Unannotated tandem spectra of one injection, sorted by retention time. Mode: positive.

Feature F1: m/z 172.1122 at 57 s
126.037, 13; 172.112, 100

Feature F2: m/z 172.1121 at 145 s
107.950, 1; 108.958, 1; 125.874, 1; 125.961, 2; 126.037, 13; 126.091, 1; 126.128, 1; 130.966, 3; 144.047, 1; 148.977, 6; 154.086, 1; 166.987, 2; 172.112, 100

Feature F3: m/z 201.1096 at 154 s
65.951, 1; 74.901, 1; 104.129, 1; 126.139, 1; 130.122, 2; 131.086, 1; 159.080, 2; 173.060, 1; 173.096, 2; 177.070, 3; 189.894, 1; 191.049, 1; 201.110, 100

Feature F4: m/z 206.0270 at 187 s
151.993, 100; 153.000, 63; 164.107, 51; 206.027, 40

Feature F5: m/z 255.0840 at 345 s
56.021, 4; 75.897, 4; 115.152, 4; 125.059, 7; 133.828, 4; 138.091, 6; 147.814, 4; 184.869, 4; 191.107, 8; 192.960, 4; 213.125, 5; 223.114, 10; 227.035, 4; 227.105, 8; 243.084, 4; 255.083, 100

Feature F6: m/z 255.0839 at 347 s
54.075, 4; 55.967, 4; 57.052, 4; 89.108, 4; 125.059, 9; 128.900, 4; 138.091, 5; 150.811, 5; 155.150, 4; 157.049, 4; 163.021, 4; 177.091, 8; 191.107, 7; 195.101, 7; 198.908, 4; 209.097, 5; 213.092, 5; 223.115, 9; 227.147, 4; 237.131, 7; 255.083, 100

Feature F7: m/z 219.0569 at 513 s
125.005, 2; 141.001, 1; 159.021, 31; 202.045, 10; 219.057, 100

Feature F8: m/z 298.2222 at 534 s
53.072, 44; 73.023, 52; 103.075, 100; 117.961, 56; 122.071, 76; 161.060, 44; 197.834, 52; 280.706, 48

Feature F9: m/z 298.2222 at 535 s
66.988, 44; 69.031, 44; 84.901, 41; 86.058, 41; 103.075, 56; 123.075, 54; 136.981, 45; 163.133, 53; 274.097, 53; 280.205, 100

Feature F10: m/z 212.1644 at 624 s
67.054, 9; 69.070, 16; 81.070, 18; 83.085, 33; 86.060, 8; 93.070, 23; 95.085, 12; 97.065, 17; 100.076, 11; 107.085, 22; 109.101, 11; 110.096, 6; 111.080, 18; 114.091, 14; 121.101, 14; 123.117, 6; 128.107, 7; 130.050, 11; 135.116, 8; 149.023, 8; 149.132, 100; 159.117, 14; 166.159, 96; 167.143, 36; 177.127, 6; 184.170, 29; 192.056, 8; 194.154, 8

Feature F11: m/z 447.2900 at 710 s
446.281, 30; 447.292, 100

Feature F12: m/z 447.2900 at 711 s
446.280, 26; 447.292, 100

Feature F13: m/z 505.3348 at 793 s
504.322, 18; 505.338, 100

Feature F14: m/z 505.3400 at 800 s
504.323, 36; 505.334, 100

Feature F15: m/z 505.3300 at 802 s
504.322, 31; 505.334, 100

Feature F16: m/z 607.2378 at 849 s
129.052, 10; 149.023, 9; 150.027, 2; 189.054, 3; 193.049, 9; 194.053, 3; 227.052, 100; 228.056, 7; 295.117, 4; 296.121, 2; 305.099, 6; 325.125, 37; 326.128, 5; 341.066, 2; 379.102, 2; 386.095, 2; 403.172, 22; 404.176, 4; 491.154, 17; 492.156, 5; 607.234, 14

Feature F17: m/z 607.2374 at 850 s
129.052, 9; 133.028, 6; 149.023, 97; 150.027, 9; 189.055, 50; 190.058, 9; 193.049, 98; 194.053, 12; 227.053, 100; 228.056, 8; 233.081, 13; 255.086, 42; 256.090, 6; 281.102, 12; 295.118, 86; 296.121, 17; 305.100, 5; 325.126, 31; 341.066, 21; 342.068, 5; 385.092, 18; 386.096, 6; 403.173, 24; 404.176, 5; 429.118, 13; 473.144, 6; 491.155, 15; 607.236, 13

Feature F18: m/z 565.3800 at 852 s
564.379, 12; 565.382, 100

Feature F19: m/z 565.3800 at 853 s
564.379, 16; 565.382, 100

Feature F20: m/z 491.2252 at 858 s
127.072, 3; 139.000, 1; 149.022, 3; 217.119, 2; 226.076, 1; 255.082, 3; 259.130, 2; 275.088, 1; 277.141, 5; 319.076, 1; 351.192, 4; 369.201, 1; 375.102, 10; 375.141, 6; 391.173, 7; 392.175, 5; 393.177, 1; 405.152, 18; 413.194, 2; 473.286, 2; 491.229, 100

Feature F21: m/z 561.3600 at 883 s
561.360, 100

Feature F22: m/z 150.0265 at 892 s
66.042, 1; 94.036, 1; 112.047, 1; 121.028, 2; 122.032, 12; 150.027, 100

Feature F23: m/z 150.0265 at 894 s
66.042, 1; 94.036, 1; 112.047, 1; 121.028, 2; 122.032, 12; 150.027, 100

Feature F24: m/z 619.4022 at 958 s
619.402, 100

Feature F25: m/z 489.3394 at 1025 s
446.276, 1; 489.340, 100

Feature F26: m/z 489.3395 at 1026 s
446.278, 1; 489.339, 100

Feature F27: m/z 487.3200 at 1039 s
149.023, 1; 443.260, 1; 444.265, 3; 445.277, 5; 446.277, 1; 487.323, 100

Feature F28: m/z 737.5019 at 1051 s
737.502, 100

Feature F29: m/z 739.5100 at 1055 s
162.140, 1; 162.153, 1; 284.345, 1; 438.917, 1; 607.464, 1; 739.507, 100

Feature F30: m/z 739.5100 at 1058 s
276.289, 1; 289.167, 1; 573.077, 1; 739.508, 100

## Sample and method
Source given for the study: environmental samples
MS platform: Q Exactive
Preparation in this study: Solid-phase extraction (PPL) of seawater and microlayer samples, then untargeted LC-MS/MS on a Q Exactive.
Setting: seaspray mesocosm
Extract: solid-phase extraction (PPL)
Material: filter
Title: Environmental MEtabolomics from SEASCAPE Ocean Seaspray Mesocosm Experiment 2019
